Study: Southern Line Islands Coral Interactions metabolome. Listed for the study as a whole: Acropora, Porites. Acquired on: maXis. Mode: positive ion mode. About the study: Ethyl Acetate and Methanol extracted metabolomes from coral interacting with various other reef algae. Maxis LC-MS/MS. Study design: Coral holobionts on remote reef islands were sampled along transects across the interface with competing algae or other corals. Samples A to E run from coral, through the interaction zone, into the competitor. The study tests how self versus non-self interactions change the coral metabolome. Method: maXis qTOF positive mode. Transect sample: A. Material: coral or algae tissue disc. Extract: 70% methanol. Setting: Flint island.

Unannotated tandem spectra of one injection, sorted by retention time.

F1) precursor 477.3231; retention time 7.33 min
strong (>30%): 209.0385 293.1728 294.3123 312.3248 319.9970 330.9781 331.9853 350.9914 475.2779 475.3233

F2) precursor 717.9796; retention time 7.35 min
strong (>30%): 376.2525 466.3275 467.3261
medium (5-30%): 376.3191 388.2406 389.2602 389.3100 488.3101 532.3807 715.4327

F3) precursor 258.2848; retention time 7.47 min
strong (>30%): 85.9287 118.9197 136.9297
medium (5-30%): 129.0781 131.0824 145.0128 171.1034 190.1088 196.1159 256.2033

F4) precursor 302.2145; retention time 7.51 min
strong (>30%): 106.0665 118.9230 136.9317 154.9418 184.0779 198.0891 204.1148 212.9841 230.9950 244.0951

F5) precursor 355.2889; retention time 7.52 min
strong (>30%): 109.1035 113.0591 123.1204 166.0725 207.0712 242.0998 268.3027 282.2867 335.3005 355.2862

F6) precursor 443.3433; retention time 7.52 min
strong (>30%): 109.1010 123.0873 124.1162 124.9402 176.9587 191.1397 209.1385 217.1784 267.1076 302.9666

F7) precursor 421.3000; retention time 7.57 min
strong (>30%): 147.1370 154.9762 250.1437 310.1628 358.8755 403.2781 404.2852 405.3125
medium (5-30%): 121.0994 237.0811

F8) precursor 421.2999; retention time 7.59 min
strong (>30%): 69.8967 97.0704 135.0775 136.1135 137.1347 250.1472 277.1105 310.1645 403.2834 405.2976

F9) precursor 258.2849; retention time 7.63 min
strong (>30%): 98.0552 117.0724 119.0207 124.9911 129.0713 136.9295 154.0706 156.0383 160.1171 161.1008

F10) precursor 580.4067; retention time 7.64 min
strong (>30%): 174.1121
medium (5-30%): 156.1005 165.9439 175.1056 208.0083 254.0799 295.1086 302.2088 354.7396 580.3998

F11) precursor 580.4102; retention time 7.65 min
strong (>30%): 156.1041 174.1119 254.0764
medium (5-30%): 117.0949 135.1166 175.1167 208.0727 247.1418 303.2174 519.3188

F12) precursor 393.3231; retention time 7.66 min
strong (>30%): 151.1129 164.1117 262.1772 276.1904 277.1936 391.2381
medium (5-30%): 123.1134 136.0721 263.1873 391.2080

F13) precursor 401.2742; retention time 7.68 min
strong (>30%): 105.0765 165.0927 191.1393 311.1897 399.2734 399.3046
medium (5-30%): 121.0990 155.0876 162.0621 193.1173

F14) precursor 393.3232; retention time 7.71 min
strong (>30%): 177.0857 203.1149 262.1804 263.1862 276.1907 285.1763
medium (5-30%): 135.1154 241.1251 279.1884 334.2151

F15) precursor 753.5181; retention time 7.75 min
strong (>30%): 388.2448
medium (5-30%): 135.1145 221.1735 324.1977 341.1845 389.2535 390.2503 393.3306 403.2885 413.2536

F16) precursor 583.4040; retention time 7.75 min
strong (>30%): 302.2085 580.3991
medium (5-30%): 174.1132 186.1275 198.0860 303.2139 341.1638 389.2558 505.3448 581.3987

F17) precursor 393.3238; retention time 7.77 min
strong (>30%): 262.1758
medium (5-30%): 149.0284 159.1163 223.0539 231.8241 263.1780 264.1875 276.1919 298.0598 325.1945

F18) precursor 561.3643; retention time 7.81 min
strong (>30%): 131.0825 135.1167 185.0741 206.0753 448.3721 479.3470 500.2859 501.3398 502.3346 559.3884

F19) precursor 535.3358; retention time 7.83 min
strong (>30%): 130.1214 150.1263 175.1179 225.0889 286.1617 305.2151 473.3217 474.3070 533.3724 535.3311

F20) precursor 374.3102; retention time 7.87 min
strong (>30%): 127.0756 177.0973 179.1470 262.1385 303.1874
medium (5-30%): 169.0528 226.0122 234.0778 293.1559 359.3085

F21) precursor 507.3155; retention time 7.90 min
strong (>30%): 104.1068 162.9741 184.0760 254.2827 367.3154 426.3152 430.2843 489.2931 490.2997 505.3394

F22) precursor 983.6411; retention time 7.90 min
strong (>30%): 353.2646 653.3439 654.3455
medium (5-30%): 269.1892 351.1423 353.1142 354.2719 359.2454 561.2724 926.7213

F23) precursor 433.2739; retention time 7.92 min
strong (>30%): 158.9656 186.0337 192.9485 223.7499 237.0991 260.1237 368.2175 384.0542 431.2539 431.3095

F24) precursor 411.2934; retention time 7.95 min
strong (>30%): 112.9998
medium (5-30%): 169.0275 172.1204 174.0896 181.0913 197.0285 259.2065 337.2087 367.1952 394.3378

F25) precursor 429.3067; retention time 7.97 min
strong (>30%): 125.0625 137.0554 167.0820 190.0625 215.1388 237.9708 339.2789 341.2487 343.2012 427.3061

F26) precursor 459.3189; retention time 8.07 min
strong (>30%): 95.0846 457.3514
medium (5-30%): 119.0817 191.1396 195.0974 238.1120 269.2194 349.1604 415.3606 457.4071

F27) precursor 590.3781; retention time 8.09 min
strong (>30%): 123.0401 223.1000 234.1521 274.1002 280.1587 320.1599 336.2262 530.3416 531.3384 588.3498

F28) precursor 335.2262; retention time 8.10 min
strong (>30%): 152.1078 224.1294
medium (5-30%): 119.0836 143.0850 185.1281 199.0420 225.1341 231.1304 261.1344 333.2035

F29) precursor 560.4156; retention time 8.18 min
strong (>30%): 104.1068 501.3292
medium (5-30%): 149.1329 249.1140 370.2065 457.3009 502.3369 502.4153 503.3341 505.3872

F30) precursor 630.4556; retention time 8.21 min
strong (>30%): 137.1015 175.1356 186.1229 215.1439 262.7084 336.2230 403.2850 447.2924 560.4044 563.3913
